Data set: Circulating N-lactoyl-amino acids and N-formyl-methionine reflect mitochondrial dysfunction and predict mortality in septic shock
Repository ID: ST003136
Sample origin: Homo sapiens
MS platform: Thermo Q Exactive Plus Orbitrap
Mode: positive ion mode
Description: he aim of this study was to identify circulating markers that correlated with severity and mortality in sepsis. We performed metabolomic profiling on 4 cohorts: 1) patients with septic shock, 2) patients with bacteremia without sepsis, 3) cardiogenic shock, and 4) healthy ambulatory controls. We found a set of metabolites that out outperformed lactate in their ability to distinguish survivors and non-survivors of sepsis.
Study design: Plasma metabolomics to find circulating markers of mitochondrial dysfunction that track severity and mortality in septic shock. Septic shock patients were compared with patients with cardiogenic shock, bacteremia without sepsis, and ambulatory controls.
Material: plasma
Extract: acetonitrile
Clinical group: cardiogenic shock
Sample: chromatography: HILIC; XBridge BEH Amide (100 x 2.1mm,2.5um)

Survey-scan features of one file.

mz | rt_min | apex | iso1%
142.065 | 4.07 | 1.7e5 | -
228.076 | 4.07 | 1.6e5 | -
221.092 | 4.07 | 1.3e5 | -
120.074 | 4.07 | 1.0e5 | -
782.568 | 4.07 | 9.1e4 | -
176.128 | 4.07 | 8.2e4 | -
979.935 | 4.07 | 7.0e4 | -
173.071 | 4.07 | 6.2e4 | -
81.053 | 4.07 | 4.4e4 | -
427.207 | 4.09 | 3.1e5 | 33
587.244 | 4.09 | 2.7e5 | -
427.160 | 4.09 | 2.2e5 | -
260.103 | 4.09 | 2.2e5 | -
74.024 | 4.09 | 1.8e5 | -
708.358 | 4.09 | 1.6e5 | -
104.107 | 4.09 | 1.4e5 | -
99.067 | 4.09 | 1.2e5 | -
156.102 | 4.09 | 1.1e5 | -
160.076 | 4.09 | 9.9e4 | -
174.112 | 4.09 | 8.8e4 | -
581.236 | 4.09 | 8.4e4 | -
786.599 | 4.09 | 8.1e4 | -
244.050 | 4.09 | 7.6e4 | -
156.077 | 4.09 | 7.4e4 | -
213.160 | 4.09 | 7.0e4 | -
304.212 | 4.09 | 6.2e4 | -
167.084 | 4.11 | 1.1e6 | -
890.016 | 4.11 | 1.0e6 | 32
190.086 | 4.11 | 6.1e5 | -
280.121 | 4.11 | 5.2e5 | -
302.103 | 4.11 | 4.1e5 | -
77.038 | 4.11 | 3.7e5 | -
158.118 | 4.11 | 3.6e5 | -
207.112 | 4.11 | 3.4e5 | -
337.142 | 4.11 | 2.6e5 | 35
155.045 | 4.11 | 2.4e5 | -
93.070 | 4.11 | 2.1e5 | -
760.585 | 4.11 | 2.1e5 | 48
758.569 | 4.11 | 2.0e5 | 47
515.315 | 4.11 | 2.0e5 | -
514.303 | 4.11 | 1.7e5 | -
282.027 | 4.11 | 1.6e5 | -
102.046 | 4.11 | 1.6e5 | -
174.055 | 4.11 | 1.4e5 | -
314.149 | 4.11 | 1.4e5 | -
583.255 | 4.11 | 1.3e5 | -
148.076 | 4.11 | 1.2e5 | -
668.399 | 4.11 | 1.1e5 | -
534.234 | 4.11 | 9.6e4 | -
956.955 | 4.11 | 9.2e4 | -
116.082 | 4.11 | 8.4e4 | -
128.107 | 4.11 | 8.3e4 | -
375.098 | 4.11 | 8.0e4 | -
933.978 | 4.11 | 8.0e4 | -
170.092 | 4.11 | 7.4e4 | -
183.102 | 4.11 | 7.1e4 | -
330.098 | 4.11 | 6.7e4 | -
147.113 | 4.11 | 6.2e4 | -
284.023 | 4.11 | 6.0e4 | -
143.082 | 4.11 | 5.6e4 | -
300.134 | 4.11 | 5.3e4 | -
150.055 | 4.11 | 4.8e4 | -
109.040 | 4.11 | 4.6e4 | -
112.087 | 4.11 | 4.2e4 | -
175.079 | 4.13 | 1.1e6 | -
94.065 | 4.13 | 8.1e5 | 6
253.056 | 4.13 | 6.2e5 | 13
723.881 | 4.13 | 5.3e5 | 17
136.076 | 4.13 | 4.9e5 | -
131.106 | 4.13 | 4.9e5 | -
247.048 | 4.13 | 4.3e5 | -
911.997 | 4.13 | 3.4e5 | -
113.082 | 4.13 | 2.1e5 | -
234.167 | 4.13 | 2.0e5 | -
436.122 | 4.13 | 2.0e5 | -
88.087 | 4.13 | 1.9e5 | -
220.108 | 4.13 | 1.8e5 | -
912.931 | 4.13 | 1.7e5 | -
397.111 | 4.13 | 1.5e5 | -
85.051 | 4.13 | 1.5e5 | -
163.086 | 4.13 | 1.4e5 | -
119.073 | 4.13 | 1.3e5 | -
913.995 | 4.13 | 1.3e5 | -
318.077 | 4.13 | 1.2e5 | -
105.070 | 4.13 | 1.2e5 | -
94.554 | 4.13 | 1.2e5 | -
275.124 | 4.13 | 1.1e5 | -
71.060 | 4.13 | 1.1e5 | -
501.199 | 4.13 | 9.4e4 | -
214.144 | 4.13 | 8.9e4 | -
104.062 | 4.13 | 8.1e4 | -
570.320 | 4.13 | 7.3e4 | -
769.831 | 4.13 | 7.3e4 | -
417.166 | 4.13 | 7.1e4 | -
595.348 | 4.13 | 6.9e4 | -
385.220 | 4.13 | 6.8e4 | -
317.161 | 4.13 | 6.6e4 | -
707.907 | 4.15 | 8.6e5 | 19
702.952 | 4.15 | 6.2e5 | 21
319.069 | 4.15 | 4.2e5 | -
593.333 | 4.15 | 3.2e5 | 41
85.028 | 4.15 | 3.1e5 | -
685.925 | 4.15 | 2.6e5 | -
894.010 | 4.15 | 1.7e5 | -
534.312 | 4.15 | 1.2e5 | -
236.171 | 4.15 | 1.2e5 | -
305.162 | 4.15 | 1.1e5 | -
226.024 | 4.15 | 1.0e5 | -
339.133 | 4.15 | 5.2e4 | -
788.615 | 4.15 | 4.8e4 | -
478.215 | 4.15 | 4.8e4 | -
513.299 | 4.17 | 5.3e5 | -
296.149 | 4.17 | 5.3e5 | -
302.196 | 4.17 | 5.1e5 | 24
646.416 | 4.17 | 2.8e5 | 36
339.166 | 4.17 | 2.2e5 | -
130.050 | 4.17 | 1.5e5 | -
268.009 | 4.17 | 1.3e5 | -
687.922 | 4.17 | 1.2e5 | -
651.371 | 4.17 | 1.2e5 | -
666.384 | 4.17 | 1.1e5 | -
765.867 | 4.17 | 1.1e5 | -
226.082 | 4.17 | 1.1e5 | -
316.176 | 4.17 | 9.3e4 | -
261.094 | 4.17 | 9.1e4 | -
173.081 | 4.17 | 8.3e4 | -
123.084 | 4.17 | 5.1e4 | -
422.195 | 4.17 | 4.7e4 | -
490.286 | 4.19 | 2.5e5 | -
135.003 | 4.19 | 2.1e5 | -
80.948 | 4.19 | 2.1e5 | -
359.124 | 4.19 | 2.0e5 | -
430.161 | 4.19 | 1.8e5 | -
154.061 | 4.19 | 1.7e5 | -
115.075 | 4.19 | 1.5e5 | -
664.369 | 4.19 | 1.4e5 | 38
256.097 | 4.19 | 1.4e5 | -
529.294 | 4.19 | 1.3e5 | -
446.181 | 4.19 | 1.2e5 | -
167.034 | 4.19 | 1.1e5 | -
591.318 | 4.19 | 1.0e5 | -
326.146 | 4.19 | 1.0e5 | -
176.139 | 4.19 | 9.8e4 | -
87.055 | 4.19 | 4.4e4 | -
303.084 | 4.21 | 6.9e5 | 16
446.259 | 4.21 | 4.4e5 | -
817.020 | 4.21 | 4.2e5 | -
203.139 | 4.21 | 3.4e5 | -
132.095 | 4.21 | 3.2e5 | -
246.108 | 4.21 | 2.3e5 | -
281.102 | 4.21 | 9.3e4 | -
257.100 | 4.21 | 8.4e4 | -
287.160 | 4.21 | 7.3e4 | -
981.951 | 4.23 | 9.5e5 | 29
257.074 | 4.23 | 4.7e5 | -
412.196 | 4.23 | 4.5e5 | -
285.084 | 4.23 | 2.7e5 | -
245.092 | 4.23 | 2.0e5 | -
489.299 | 4.23 | 1.8e5 | -
319.058 | 4.23 | 1.8e5 | -
273.048 | 4.23 | 1.6e5 | -
223.021 | 4.23 | 1.4e5 | -
451.136 | 4.23 | 1.0e5 | -
88.870 | 4.23 | 9.1e4 | -
186.058 | 4.23 | 7.6e4 | -
693.362 | 4.23 | 7.3e4 | -
270.170 | 4.23 | 6.1e4 | -
616.259 | 4.23 | 4.8e4 | -
495.237 | 4.23 | 4.5e4 | -
88.317 | 4.25 | 4.6e5 | -
363.162 | 4.25 | 4.0e5 | -
985.946 | 4.25 | 3.9e5 | 30
362.090 | 4.25 | 2.3e5 | -
87.093 | 4.25 | 2.2e5 | -
507.147 | 4.25 | 2.0e5 | -
248.043 | 4.25 | 1.7e5 | -
511.283 | 4.25 | 1.3e5 | -
407.189 | 4.25 | 1.3e5 | -
104.769 | 4.25 | 1.3e5 | -
341.181 | 4.25 | 1.2e5 | -
289.070 | 4.25 | 7.7e4 | -
178.036 | 4.25 | 5.6e4 | -
201.102 | 4.25 | 4.2e4 | -
173.128 | 4.27 | 5.3e5 | 11
154.084 | 4.27 | 2.8e5 | -
204.123 | 4.27 | 2.1e5 | -
86.538 | 4.27 | 1.6e5 | -
75.031 | 4.27 | 1.0e5 | -
159.076 | 4.27 | 4.7e4 | -
353.219 | 4.28 | 5.7e5 | 29
319.136 | 4.28 | 5.3e5 | -
297.154 | 4.28 | 4.5e5 | -
705.433 | 4.28 | 2.5e5 | 38
558.882 | 4.28 | 2.4e5 | -
132.114 | 4.28 | 1.6e5 | -
366.187 | 4.28 | 1.6e5 | -
386.983 | 4.28 | 1.6e5 | -
818.887 | 4.28 | 1.5e5 | -
235.092 | 4.28 | 1.2e5 | -
759.860 | 4.28 | 1.2e5 | -
103.050 | 4.28 | 1.1e5 | -
132.090 | 4.28 | 1.0e5 | -
266.106 | 4.28 | 1.0e5 | -
376.510 | 4.28 | 8.9e4 | -
101.216 | 4.28 | 8.7e4 | -
227.236 | 4.28 | 7.8e4 | -
422.812 | 4.28 | 7.8e4 | -
233.150 | 4.28 | 7.4e4 | -
285.936 | 4.28 | 7.1e4 | -
295.920 | 4.28 | 7.0e4 | -
392.288 | 4.28 | 5.5e4 | -
423.795 | 4.28 | 4.6e4 | -
86.426 | 4.30 | 4.7e5 | -
115.087 | 4.30 | 4.5e5 | -
92.877 | 4.30 | 3.6e5 | -
640.369 | 4.30 | 2.5e5 | -
313.931 | 4.30 | 2.5e5 | -
198.719 | 4.30 | 1.9e5 | -
132.066 | 4.30 | 1.7e5 | -
88.542 | 4.30 | 1.5e5 | -
418.143 | 4.30 | 1.0e5 | -
531.894 | 4.30 | 9.0e4 | -
188.092 | 4.30 | 8.6e4 | -
331.941 | 4.30 | 8.4e4 | -
194.462 | 4.30 | 8.1e4 | -
93.065 | 4.30 | 8.0e4 | -
457.163 | 4.30 | 7.7e4 | -
659.805 | 4.30 | 7.6e4 | -
618.384 | 4.30 | 7.5e4 | -
92.989 | 4.30 | 6.9e4 | -
214.090 | 4.30 | 5.9e4 | -
576.106 | 4.32 | 1.1e6 | 25
629.496 | 4.32 | 5.4e5 | 46
822.920 | 4.32 | 3.6e5 | 26
421.212 | 4.32 | 3.2e5 | -
384.222 | 4.32 | 2.8e5 | -
582.127 | 4.32 | 1.9e5 | -
230.139 | 4.32 | 1.8e5 | -
301.118 | 4.32 | 1.3e5 | -
200.092 | 4.32 | 1.0e5 | -
180.102 | 4.32 | 1.0e5 | -
312.155 | 4.32 | 6.9e4 | -
92.876 | 4.32 | 6.7e4 | -
331.227 | 4.32 | 5.5e4 | -
891.941 | 4.32 | 4.7e4 | -
280.104 | 4.32 | 4.4e4 | -
170.081 | 4.32 | 4.2e4 | -
327.008 | 4.32 | 4.2e4 | -
142.086 | 4.34 | 9.9e5 | 8
263.139 | 4.34 | 3.3e5 | -
491.192 | 4.34 | 1.9e5 | -
245.077 | 4.34 | 1.9e5 | -
487.283 | 4.34 | 1.5e5 | -
267.059 | 4.34 | 1.5e5 | -
898.935 | 4.34 | 1.3e5 | -
408.179 | 4.34 | 1.1e5 | -
361.139 | 4.34 | 8.9e4 | -
551.210 | 4.34 | 8.8e4 | -
190.107 | 4.34 | 7.7e4 | -
240.084 | 4.34 | 5.1e4 | -
217.107 | 4.34 | 4.6e4 | -
96.081 | 4.34 | 4.5e4 | -
97.076 | 4.34 | 4.2e4 | -
276.181 | 4.36 | 9.5e5 | 12
314.123 | 4.36 | 8.7e5 | -
302.196 | 4.36 | 3.4e5 | 12
445.218 | 4.36 | 1.8e5 | -
90.055 | 4.36 | 1.6e5 | -
396.043 | 4.36 | 1.5e5 | -
184.097 | 4.36 | 1.1e5 | -
138.091 | 4.36 | 8.9e4 | -
336.105 | 4.36 | 8.1e4 | -
162.022 | 4.36 | 7.0e4 | -
202.994 | 4.36 | 5.6e4 | -
337.176 | 4.36 | 5.4e4 | -
196.097 | 4.36 | 4.8e4 | -
155.070 | 4.36 | 4.6e4 | -
346.132 | 4.36 | 4.5e4 | -
961.884 | 4.36 | 4.3e4 | -
199.001 | 4.38 | 8.2e5 | 7
226.128 | 4.38 | 6.0e5 | -
258.074 | 4.38 | 3.8e5 | -
163.096 | 4.38 | 3.0e5 | -
340.196 | 4.38 | 2.8e5 | -
503.114 | 4.38 | 2.3e5 | 21
159.113 | 4.38 | 1.9e5 | -
191.091 | 4.38 | 1.6e5 | -
134.118 | 4.38 | 1.4e5 | -
261.087 | 4.38 | 1.3e5 | -
512.343 | 4.38 | 1.2e5 | -
159.149 | 4.38 | 1.1e5 | -
632.399 | 4.38 | 8.7e4 | -
682.379 | 4.38 | 7.0e4 | -
364.142 | 4.38 | 6.0e4 | -
103.039 | 4.38 | 5.4e4 | -
788.614 | 4.38 | 5.0e4 | -
87.045 | 4.38 | 4.8e4 | -
135.044 | 4.38 | 4.4e4 | -
229.155 | 4.38 | 4.1e4 | -
221.092 | 4.40 | 9.0e5 | -
100.076 | 4.40 | 4.5e5 | -
118.123 | 4.40 | 4.0e5 | -
152.071 | 4.40 | 3.1e5 | -
160.097 | 4.40 | 2.1e5 | -
279.134 | 4.40 | 1.5e5 | -
72.081 | 4.40 | 1.4e5 | -
237.087 | 4.40 | 1.3e5 | -
543.280 | 4.40 | 1.1e5 | 36
997.945 | 4.40 | 8.1e4 | -
616.369 | 4.40 | 7.3e4 | -
139.988 | 4.40 | 7.2e4 | -
136.062 | 4.40 | 5.5e4 | -
224.095 | 4.40 | 5.4e4 | -
448.218 | 4.40 | 4.7e4 | -
88.076 | 4.42 | 6.4e5 | -
199.063 | 4.42 | 6.2e5 | -
80.050 | 4.42 | 4.5e5 | -
140.038 | 4.42 | 1.0e5 | -
171.113 | 4.42 | 9.2e4 | -
275.124 | 4.42 | 9.2e4 | -
243.074 | 4.42 | 7.5e4 | -
268.090 | 4.42 | 6.9e4 | -
348.238 | 4.42 | 6.7e4 | -
141.066 | 4.42 | 5.6e4 | -
282.134 | 4.42 | 5.4e4 | -
182.082 | 4.42 | 5.4e4 | -
782.569 | 4.42 | 4.2e4 | -
84.081 | 4.44 | 7.3e5 | 7
221.045 | 4.44 | 4.0e5 | -
906.940 | 4.44 | 2.6e5 | 26
279.097 | 4.44 | 1.7e5 | -
158.081 | 4.44 | 1.0e5 | -
132.052 | 4.44 | 7.9e4 | -
188.128 | 4.44 | 6.3e4 | -
116.082 | 4.44 | 4.9e4 | -
170.092 | 4.44 | 4.2e4 | -
815.817 | 4.46 | 7.2e5 | -
172.097 | 4.46 | 5.5e5 | -
186.112 | 4.46 | 2.7e5 | -
507.147 | 4.46 | 2.4e5 | -
359.124 | 4.46 | 2.2e5 | 16
105.104 | 4.46 | 2.2e5 | -
430.161 | 4.46 | 1.9e5 | 20
157.975 | 4.46 | 1.8e5 | -
162.112 | 4.46 | 1.6e5 | -
301.079 | 4.46 | 1.6e5 | -
475.247 | 4.46 | 1.4e5 | -
149.100 | 4.46 | 1.3e5 | -
924.951 | 4.46 | 1.2e5 | -
176.066 | 4.46 | 1.0e5 | -
353.192 | 4.46 | 9.1e4 | -
156.065 | 4.46 | 8.9e4 | -
192.123 | 4.46 | 8.1e4 | -
386.124 | 4.46 | 6.9e4 | -
110.071 | 4.46 | 6.3e4 | -
215.103 | 4.46 | 5.4e4 | -
194.079 | 4.46 | 5.3e4 | -
528.198 | 4.46 | 4.8e4 | -
129.102 | 4.48 | 2.5e5 | -
138.055 | 4.48 | 1.3e5 | -
104.089 | 4.48 | 7.5e4 | -
126.055 | 4.48 | 7.5e4 | -
821.824 | 4.48 | 7.0e4 | -
501.199 | 4.48 | 6.6e4 | -
263.056 | 4.48 | 5.1e4 | -
375.098 | 4.48 | 4.8e4 | -
204.087 | 4.50 | 5.1e5 | 8
184.058 | 4.50 | 2.5e5 | -
162.076 | 4.50 | 2.3e5 | -
132.065 | 4.50 | 2.0e5 | -
186.076 | 4.50 | 1.8e5 | -
873.775 | 4.50 | 4.6e4 | -
881.845 | 4.50 | 4.5e4 | -
905.807 | 4.50 | 4.3e4 | -
175.058 | 4.52 | 7.6e5 | 6
260.053 | 4.52 | 5.8e5 | 10
139.050 | 4.52 | 5.7e5 | -
187.058 | 4.52 | 4.3e5 | -
857.802 | 4.52 | 2.7e5 | 21
128.071 | 4.52 | 2.3e5 | -
184.037 | 4.52 | 1.9e5 | -
262.038 | 4.52 | 1.6e5 | -
548.234 | 4.52 | 1.4e5 | 20
103.530 | 4.52 | 1.4e5 | -
104.689 | 4.52 | 1.3e5 | -
951.911 | 4.52 | 1.3e5 | -
165.076 | 4.52 | 1.1e5 | -
120.102 | 4.52 | 9.8e4 | -
182.102 | 4.52 | 8.1e4 | -
883.825 | 4.52 | 6.5e4 | 68
206.040 | 4.52 | 5.4e4 | -
206.067 | 4.52 | 4.3e4 | -
158.118 | 4.54 | 1.0e6 | 7
926.912 | 4.54 | 1.0e6 | 27
154.047 | 4.54 | 9.8e5 | -
105.104 | 4.54 | 8.3e5 | 7
106.111 | 4.54 | 5.5e5 | -
243.183 | 4.54 | 3.8e5 | -
106.114 | 4.54 | 3.0e5 | -
261.217 | 4.54 | 2.7e5 | -
